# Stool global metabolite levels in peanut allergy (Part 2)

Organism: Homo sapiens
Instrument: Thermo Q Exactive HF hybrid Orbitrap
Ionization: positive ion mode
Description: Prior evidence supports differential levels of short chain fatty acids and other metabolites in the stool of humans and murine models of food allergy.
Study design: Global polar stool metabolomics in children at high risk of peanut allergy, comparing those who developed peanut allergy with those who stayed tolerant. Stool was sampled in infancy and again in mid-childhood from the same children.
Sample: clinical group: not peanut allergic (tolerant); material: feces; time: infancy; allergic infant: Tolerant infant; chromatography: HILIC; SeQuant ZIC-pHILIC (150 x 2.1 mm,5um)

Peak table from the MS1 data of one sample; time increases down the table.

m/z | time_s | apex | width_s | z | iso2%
292.084 | 756 | 1.3e5 | 15 | 1 | -
244.167 | 759 | 3.1e5 | 42 | - | -
232.167 | 759 | 2.7e5 | 17 | 1 | -
185.056 | 759 | 1.3e5 | 10 | - | -
270.101 | 760 | 7.2e5 | 14 | 1 | 4
123.041 | 760 | 2.1e5 | 17 | - | -
170.012 | 760 | 2.0e5 | 13 | - | -
160.134 | 760 | 1.5e5 | 15 | - | -
292.081 | 760 | 1.3e5 | 16 | - | -
146.118 | 761 | 3.1e5 | 9 | - | -
303.179 | 762 | 1.7e5 | 12 | 1 | -
201.161 | 762 | 1.6e5 | 8 | - | -
173.608 | 762 | 1.3e5 | 10 | - | -
277.141 | 764 | 2.1e5 | 13 | 1 | 12
277.138 | 764 | 1.9e5 | 12 | 1 | 13
286.149 | 764 | 1.0e5 | 13 | - | -
246.077 | 765 | 2.0e5 | 12 | 1 | -
158.155 | 765 | 1.8e5 | 30 | - | -
303.176 | 765 | 1.4e5 | 16 | 1 | -
267.172 | 765 | 1.3e5 | 25 | 1 | -
74.061 | 768 | 6.6e5 | 27 | 1 | -
88.076 | 768 | 2.5e5 | 49 | - | -
175.083 | 768 | 1.8e5 | 10 | - | -
204.135 | 769 | 2.2e5 | 17 | 1 | -
253.117 | 769 | 1.1e5 | 16 | - | -
253.120 | 771 | 1.1e5 | 13 | - | -
97.992 | 774 | 1.8e5 | 23 | - | -
90.092 | 774 | 1.6e5 | 72 | - | -
146.082 | 774 | 1.2e5 | 14 | - | -
148.061 | 774 | 1.2e5 | 10 | - | -
146.981 | 775 | 2.5e5 | 32 | - | -
294.128 | 777 | 2.0e5 | 13 | 1 | -
294.131 | 778 | 1.8e5 | 13 | 1 | -
106.087 | 778 | 1.4e5 | 28 | - | -
175.145 | 782 | 8.6e5 | 20 | 1 | -
240.131 | 785 | 1.9e5 | 6 | - | -
214.090 | 788 | 1.1e5 | 117 | 1 | -
156.077 | 789 | 2.4e5 | 34 | 1 | -
730.237 | 789 | 1.4e5 | 25 | - | -
171.113 | 790 | 3.4e5 | 139 | - | -
